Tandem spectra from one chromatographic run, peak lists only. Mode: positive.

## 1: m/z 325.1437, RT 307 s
strong (>30%): 142.9137 263.2519 307.3543
medium (5-30%): 199.1726 251.2271 262.3100 265.1946
weak (<5%): 123.0215 125.1392 144.1921 150.1037 193.2176 237.0769 240.1173 267.2430 292.8559 297.1713 308.3561

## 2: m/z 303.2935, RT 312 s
strong (>30%): 241.2623 242.2601
medium (5-30%): 240.2736
weak (<5%): 243.1915 285.3369

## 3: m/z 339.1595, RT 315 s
strong (>30%): 142.9979 302.3413 321.3649
medium (5-30%): 81.1160 107.1417 123.1050 135.1709 205.2518 222.2771 267.2174 279.3111 281.1772 285.3488 293.3040 294.3362 295.0959 297.1971 322.3963

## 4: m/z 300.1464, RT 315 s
strong (>30%): 300.1468
weak (<5%): 90.0554 93.9043 151.1578 152.8031 172.1020 195.2258 201.7741 207.1588 211.2066 240.2358 243.2425 262.8948 282.2451 297.2128

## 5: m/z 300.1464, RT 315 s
strong (>30%): 282.3025 283.2025
medium (5-30%): 90.0617 123.1661 199.1963 268.2745 269.3396 272.2715
weak (<5%): 97.0346 129.0791 134.0477 175.1289 211.2300 226.1595 241.0366 254.3030 258.2057 264.2835

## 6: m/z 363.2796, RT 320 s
strong (>30%): 266.2496 302.2264
medium (5-30%): 363.2794
weak (<5%): 100.1397 173.0627 178.1277 202.9018 204.9404 256.3046 257.8928 266.2758 313.6786 327.3025 336.7784

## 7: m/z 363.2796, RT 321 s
strong (>30%): 302.2312
medium (5-30%): 266.2478 327.3556
weak (<5%): 99.0852 149.0899 247.1405 345.3909

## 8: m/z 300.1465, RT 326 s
strong (>30%): 300.1463
weak (<5%): 295.0090

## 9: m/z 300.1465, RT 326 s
strong (>30%): 240.3028 282.2944
medium (5-30%): 137.1771 186.1691 195.1963 225.0878 239.1291 253.1916 269.2863
weak (<5%): 88.0793 165.0677 212.1214 257.1779

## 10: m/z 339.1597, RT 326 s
strong (>30%): 142.9394 339.1593
weak (<5%): 97.1018 135.1181 138.1350 178.7845 237.1794 265.2545 276.1082 323.9537 330.9641 332.2091

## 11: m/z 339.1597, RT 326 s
strong (>30%): 142.8279 265.2633 321.2679
medium (5-30%): 83.0465 93.0294 95.1026 123.1384 125.1091 151.1807 154.9606 162.8563 191.1841 217.0517 247.2470 279.2658 302.2893 303.3640 322.0344

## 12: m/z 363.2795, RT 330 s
strong (>30%): 266.2497 302.2265
medium (5-30%): 327.3024 363.2790
weak (<5%): 133.0869 195.1243

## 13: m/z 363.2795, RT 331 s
strong (>30%): 302.1969 327.3231
medium (5-30%): 195.0959 266.2185
weak (<5%): 89.0483 133.0733 247.2274

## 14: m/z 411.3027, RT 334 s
strong (>30%): 117.1339 353.2159
medium (5-30%): 329.0450 351.3604 365.2071 375.2704 393.4409 394.4253
weak (<5%): 183.1082 239.2372 271.2185 279.1774 308.2799 311.1052 325.9341 341.3909 355.3228 395.2922

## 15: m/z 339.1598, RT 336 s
strong (>30%): 142.9587 265.2195 321.2634
medium (5-30%): 81.0527 84.1186 95.1044 165.1560 225.2039 240.2239 247.2250 278.2222 279.1001 293.3523 296.1031 298.1025 303.3103 322.3407 323.2209

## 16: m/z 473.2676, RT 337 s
strong (>30%): 240.8940 413.1905 456.2800
medium (5-30%): 157.0734 164.9314 225.2661 263.0217 325.2657 329.2690 348.6722 353.2636 357.2393 430.8451 441.2226 444.4388 445.6522 454.3723 455.2474

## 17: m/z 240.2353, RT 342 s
strong (>30%): 150.1665 155.1963 181.1432
medium (5-30%): 123.9968 184.1638 195.7792 199.1698 205.2178
weak (<5%): 164.1524

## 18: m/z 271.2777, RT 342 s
strong (>30%): 240.2337 271.2761
medium (5-30%): 254.2495

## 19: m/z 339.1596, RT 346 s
strong (>30%): 142.9394 339.1594
weak (<5%): 95.0859 97.1017 109.1020 112.0178 121.1012 135.1178 161.0693 196.2417 212.9363 253.0612 265.2548 322.0723

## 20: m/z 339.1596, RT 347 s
strong (>30%): 142.9043 321.3921
medium (5-30%): 109.0597 135.1294 137.1287 163.2072 210.2520 212.2649 220.2534 240.1802 247.2134 255.2564 261.2923 271.2602 278.2622 293.3304 303.0870 308.3634

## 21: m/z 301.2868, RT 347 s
strong (>30%): 240.2337
medium (5-30%): 301.2869

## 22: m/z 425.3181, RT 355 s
strong (>30%): 117.0908
medium (5-30%): 339.9825 343.2790 365.2502 407.3582 408.3895
weak (<5%): 129.0432 253.2214 281.2274 341.1447 351.3373 362.2949 366.3232 379.4103 381.0160 382.8584 389.3667 393.3883

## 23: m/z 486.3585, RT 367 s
strong (>30%): 399.1746 469.3471
medium (5-30%): 468.3471
weak (<5%): 133.0246 134.0068 176.9298 231.2639 240.8824 258.8503 275.1416 329.2061 353.0868 359.2000 360.2360 425.9358 433.4922 470.1028 477.7823

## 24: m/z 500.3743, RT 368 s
strong (>30%): 102.1283
medium (5-30%): 135.0221 201.2004 238.9690 266.0472 359.2602 479.8320
weak (<5%): 151.9658 198.7986 255.8704 263.3062 308.2831 378.4060 461.7001

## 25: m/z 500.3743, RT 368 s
strong (>30%): 359.3000
medium (5-30%): 399.4660 442.4500 482.4380 483.3389
weak (<5%): 198.0638 243.1031 271.2634 355.4037 357.2837 358.4329 362.2605 368.1950 386.3945 438.1692 441.5122 464.2320 491.0482

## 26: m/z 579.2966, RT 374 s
strong (>30%): 301.1722
medium (5-30%): 239.2273 265.2403 266.2471 267.2070 353.1072 355.2071 363.6602 368.9669 463.1376 497.2593 511.3127 519.2167 521.2900 533.4022 560.8215 561.4350 562.4073

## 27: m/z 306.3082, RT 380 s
strong (>30%): 213.2519
medium (5-30%): 91.0426
weak (<5%): 92.1248 157.2063 260.1919 288.2946 289.2285

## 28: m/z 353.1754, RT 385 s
strong (>30%): 142.9100 335.2795
medium (5-30%): 169.1517 171.2119 207.2516 279.2975 292.3211 297.1399 336.3192
weak (<5%): 109.0415 137.0826 209.1387 209.7757 221.2667 277.3376 295.2143 299.2338 334.2288

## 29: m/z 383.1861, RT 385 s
strong (>30%): 383.1859
medium (5-30%): 142.9394
weak (<5%): 133.0870 271.1561

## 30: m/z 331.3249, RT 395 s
strong (>30%): 270.2717
medium (5-30%): 268.2647 269.2686

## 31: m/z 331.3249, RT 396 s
strong (>30%): 269.3214 270.3019
medium (5-30%): 268.3305

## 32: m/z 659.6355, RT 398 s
strong (>30%): 220.1989 392.2902 460.2696 515.1605 560.6591 577.2894 599.2844 601.2761 616.1885 623.2964 641.4032 642.4088
medium (5-30%): 459.2946 516.2150 559.6619 574.2519 597.5173 632.3287

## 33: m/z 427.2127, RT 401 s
strong (>30%): 269.0537 287.3023 345.0162 366.2434 409.3268
medium (5-30%): 129.0013 133.0899 239.2554 343.3032 351.4028 367.1601 368.0471 369.3746 395.1930 408.4770 410.3035 415.4760 418.4937

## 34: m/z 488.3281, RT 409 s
strong (>30%): 470.1609 471.2726
medium (5-30%): 175.1811 215.0463 280.3144 359.1006 376.3974 407.9448 415.2658 429.0174 435.3372 453.4975 479.3248 479.9998
weak (<5%): 161.2022 277.1164 431.2395 432.1804

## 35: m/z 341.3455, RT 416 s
strong (>30%): 84.0423 85.0375
medium (5-30%): 114.0591 115.1379 266.2504 267.2531 271.2935 322.3234 323.4004
weak (<5%): 86.0313 97.0113 108.1322 113.0880 115.9958 128.0175 281.2678 285.2780 299.3607

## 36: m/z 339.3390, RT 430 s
strong (>30%): 84.0697
medium (5-30%): 247.2761 265.3318 266.3090 321.2834
weak (<5%): 93.1031 96.0175 112.0559 128.0879 151.1410 163.1749 205.1540 240.2655 263.2720 270.2443 295.3584 303.2216 322.1598

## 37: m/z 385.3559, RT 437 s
strong (>30%): 311.3172 325.0207 327.3823 367.3102 368.2322
medium (5-30%): 102.1268 111.0785 157.1315 181.1541 228.2159 242.2619 245.2351 269.1833 273.2075 288.0313 293.3601 313.3453 329.1174

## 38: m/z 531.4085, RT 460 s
strong (>30%): 184.0745 185.0781
medium (5-30%): 186.0789
weak (<5%): 104.1076 184.1056 513.3972 531.4061

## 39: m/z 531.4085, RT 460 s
strong (>30%): 183.9979 185.0174 512.4075 513.3738
medium (5-30%): 186.0359
weak (<5%): 124.9855 472.3143 511.5120

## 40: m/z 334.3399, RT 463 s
strong (>30%): 91.0534 240.3043
medium (5-30%): 92.0491

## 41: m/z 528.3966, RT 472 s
strong (>30%): 104.1077 184.0747
medium (5-30%): 511.3918
weak (<5%): 90.8811 130.0266 132.9725 181.1278 224.9860 295.8474 307.2657 337.7373 373.8760 408.2215 485.8930

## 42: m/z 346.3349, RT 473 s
strong (>30%): 121.0366 135.0517 254.2872 272.3011
medium (5-30%): 82.0622 83.0909 93.0365 96.0900 97.1256 98.0757 107.1067 122.1209 144.1676 149.1497 271.2717 298.3193 328.3156
weak (<5%): 112.1429

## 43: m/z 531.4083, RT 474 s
strong (>30%): 104.1076 184.0745
medium (5-30%): 105.1109 185.0780 186.0788 512.3955 531.4048
weak (<5%): 106.1118 167.9811 258.1108 259.1152 347.3387 453.3219 470.2654 513.3973

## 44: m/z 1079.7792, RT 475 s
strong (>30%): 104.1076 492.3106 551.3845
weak (<5%): 146.9826 346.3350 491.3034 492.4370 493.3137

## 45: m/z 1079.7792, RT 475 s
strong (>30%): 551.7136
medium (5-30%): 492.3895 550.8161
weak (<5%): 543.4800 552.4688 632.5125

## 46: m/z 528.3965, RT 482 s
strong (>30%): 184.0567 510.4335
medium (5-30%): 511.4355
weak (<5%): 509.6924

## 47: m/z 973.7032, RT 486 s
strong (>30%): 487.4020
medium (5-30%): 346.3737 469.3420 486.5186 912.5867
weak (<5%): 426.4212 470.1489 485.7859 488.4414 702.4363 899.5506 955.9032

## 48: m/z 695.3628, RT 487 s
strong (>30%): 531.4049 535.2934 613.4677 635.2443 677.5840
medium (5-30%): 184.1587 276.2073 449.5185 484.4208 506.4432 547.5861 575.7509 577.6744 583.4431 593.4448 612.4155 665.8206 678.2916

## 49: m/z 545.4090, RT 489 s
strong (>30%): 346.3351
medium (5-30%): 104.1077 184.0746 216.0639 273.9811 315.3423 469.3465 486.2690
weak (<5%): 306.8923 308.6976 323.9659 368.0453 399.6761 426.3040 446.8408 472.2457 487.3534 519.7450

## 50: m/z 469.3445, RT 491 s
strong (>30%): 155.0115 272.2980 315.3412 469.3419
medium (5-30%): 156.0180 254.2892 287.9433 346.3378 384.0307 413.0604 426.3065
weak (<5%): 92.8964 118.9436 181.9592 239.0498 261.0377 320.7903 340.8694

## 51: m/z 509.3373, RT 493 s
strong (>30%): 448.3168 466.3292
medium (5-30%): 491.3542
weak (<5%): 184.0560 386.3428 447.3770 465.4196 490.4929

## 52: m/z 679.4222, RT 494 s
strong (>30%): 401.1478 661.3835 662.4117
medium (5-30%): 301.1500 402.2176
weak (<5%): 505.3315

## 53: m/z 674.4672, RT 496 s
strong (>30%): 545.0685 600.7576 601.4088 639.4689 657.4647
medium (5-30%): 489.2977 527.4496 531.3205 583.4009 589.3300 599.6660 655.8771 656.7775
weak (<5%): 545.9434 586.3629 613.1969 614.4236 615.4219

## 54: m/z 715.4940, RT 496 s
strong (>30%): 423.3887 449.3126 545.2894 599.7892 612.4125 630.4180 633.0906 645.0279 658.3062 679.1618 679.7775 694.2325 697.9553 698.6430
medium (5-30%): 233.2252 343.2872 609.0417 641.1411

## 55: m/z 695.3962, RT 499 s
strong (>30%): 403.1252 579.2711 607.4418 609.6210 610.5535 613.3890 635.1215 639.3400 663.7286 665.4029 677.5616
medium (5-30%): 375.2888 447.4932 555.2010 559.4036 651.3505 660.5964 678.6260

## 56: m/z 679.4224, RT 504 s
strong (>30%): 662.5068
medium (5-30%): 401.2939 661.6310
weak (<5%): 219.1353 291.2150 301.1978 417.3078 442.3407 463.3508 465.4254 505.5347 529.5483 536.3948 594.3806 597.3484 618.4927 619.3265 636.6197

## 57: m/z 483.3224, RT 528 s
strong (>30%): 227.0478 465.4231 466.4301
medium (5-30%): 111.1209 171.1088 193.2152 351.1801 362.8858 398.0143 401.3296 407.3660 421.1956 422.0834 423.4303 425.1653 448.2003 451.4352 474.8273

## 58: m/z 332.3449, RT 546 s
strong (>30%): 106.0714 107.1212 140.1316 247.0169 248.2483 273.9930 287.0509 290.2668 300.2016 315.2710
medium (5-30%): 82.9728 119.0551 182.1957 249.9877 255.9785 272.1222 284.3397 312.3472

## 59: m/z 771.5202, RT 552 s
strong (>30%): 529.2680 530.2626 642.3801 753.5031
medium (5-30%): 181.0225 349.0959 420.3721 493.0916 515.2947 528.5973 585.4039 586.4000 659.3697 689.2408 711.1730 713.1876 719.3564 754.3840

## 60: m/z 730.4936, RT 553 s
strong (>30%): 545.1049 583.3954 601.0635 713.4656
medium (5-30%): 489.0828 527.2868 544.0179 599.2714 639.4375 656.3050 657.1689 695.4697
weak (<5%): 299.2902 309.1572 379.2465 435.2978 503.3572 601.9041

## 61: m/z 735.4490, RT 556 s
strong (>30%): 457.2311 661.4081
medium (5-30%): 301.2039 427.4299 458.3666 583.2882 613.2039 639.4750 653.3077 662.4990 693.4871
weak (<5%): 219.1923 379.2222 435.4896 584.6428 605.4014 680.2688 717.4412

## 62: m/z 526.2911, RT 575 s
strong (>30%): 465.2378 526.2910
medium (5-30%): 167.9807 483.2474
weak (<5%): 184.0743 185.9918 320.1248 466.2418

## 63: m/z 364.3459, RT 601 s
strong (>30%): 272.2994 290.2954 346.3524
medium (5-30%): 253.3069 254.2977 271.3250 345.3730
weak (<5%): 103.0403 135.0578 149.1884 150.1157 252.3162 270.3142 344.3593

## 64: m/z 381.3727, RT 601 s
strong (>30%): 90.1095 135.1181 173.0653 177.1658 198.8523 274.1762 352.1846

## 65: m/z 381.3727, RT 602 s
strong (>30%): 364.3629
medium (5-30%): 345.1572 346.4137 363.3970
weak (<5%): 194.2308 195.1540 241.0947 265.2910 271.3166 280.1174 291.3315 309.3050 310.9303 321.1193 351.2348 354.8681 362.4443 365.2950

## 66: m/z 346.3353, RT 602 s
strong (>30%): 254.2650 272.2615
medium (5-30%): 95.0576 121.0194 135.0565 149.1857 253.2644 271.2776 290.2635 328.2951
weak (<5%): 81.0764 98.1310 99.1120 111.1289 122.0269 136.0570 150.1743 172.1909

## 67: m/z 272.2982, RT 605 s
strong (>30%): 111.1249 121.1583 135.0842 136.0850 149.1433 253.2438
medium (5-30%): 81.1141 97.1274 114.1445 122.1141 123.1114 125.1329 137.1190 142.1802 144.0175 169.9929 180.2256 255.1340

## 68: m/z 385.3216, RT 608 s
strong (>30%): 324.3282 385.3213
weak (<5%): 99.9736 109.0105 169.8360 187.2031 332.7481 340.9231 341.3665 349.7354 354.9988

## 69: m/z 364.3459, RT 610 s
strong (>30%): 272.2710 290.2722 346.3312
medium (5-30%): 254.2317 271.2914 289.3152 345.3378
weak (<5%): 103.1269 121.0410 138.1127 149.1055 190.2155 247.1469 248.1583 344.2783 347.2370

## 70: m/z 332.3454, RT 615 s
strong (>30%): 240.2711 313.3445
medium (5-30%): 107.0889 129.0138 133.0177 185.0849 187.0345 201.1089 233.2838 247.1244 251.2190 254.2523 261.2975 263.9603 273.9754 290.3127 315.1447
weak (<5%): 287.3169

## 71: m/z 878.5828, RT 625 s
strong (>30%): 693.1724 731.4081 749.2263
medium (5-30%): 527.2851 579.6535 636.6671 637.3790 675.3967 691.2480 692.1816 747.0541 748.1302 787.4813 796.4809 804.7509 805.4604 818.4040 843.5929

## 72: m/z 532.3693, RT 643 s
strong (>30%): 474.4085 514.4717 515.3525
medium (5-30%): 226.0298 311.2861 329.2253 357.1765 368.8642 399.1272 443.8152 445.2015 446.8376 455.0919 472.5718 473.2853 475.2987 490.3589 497.3603

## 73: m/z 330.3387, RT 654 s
strong (>30%): 225.2863 251.0356 254.1686 270.2518 273.1741
medium (5-30%): 70.0876 118.0333 119.0997 150.1774 181.1879 199.1922 253.0829 256.3118 258.2904 270.9665 274.2700 284.3318
weak (<5%): 128.8834

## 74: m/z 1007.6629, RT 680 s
strong (>30%): 701.4817 837.5956 839.9048 922.6558 925.5986 947.7113 949.4832 1007.6724
medium (5-30%): 469.1733 575.2974 644.2125 671.5104 819.6002 923.4299 965.9815 977.2008 987.4612 991.0670

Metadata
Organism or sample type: Homo sapiens
Instrument: LTQ Orbitrap Velos
Study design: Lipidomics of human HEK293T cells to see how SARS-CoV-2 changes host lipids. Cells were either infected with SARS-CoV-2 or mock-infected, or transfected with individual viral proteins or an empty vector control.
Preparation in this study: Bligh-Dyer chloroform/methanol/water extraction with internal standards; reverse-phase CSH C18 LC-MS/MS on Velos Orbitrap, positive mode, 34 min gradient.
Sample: material: cells; strain: HEK293T; time: 48 h; treatment: viral protein ORF3a plasmid
Data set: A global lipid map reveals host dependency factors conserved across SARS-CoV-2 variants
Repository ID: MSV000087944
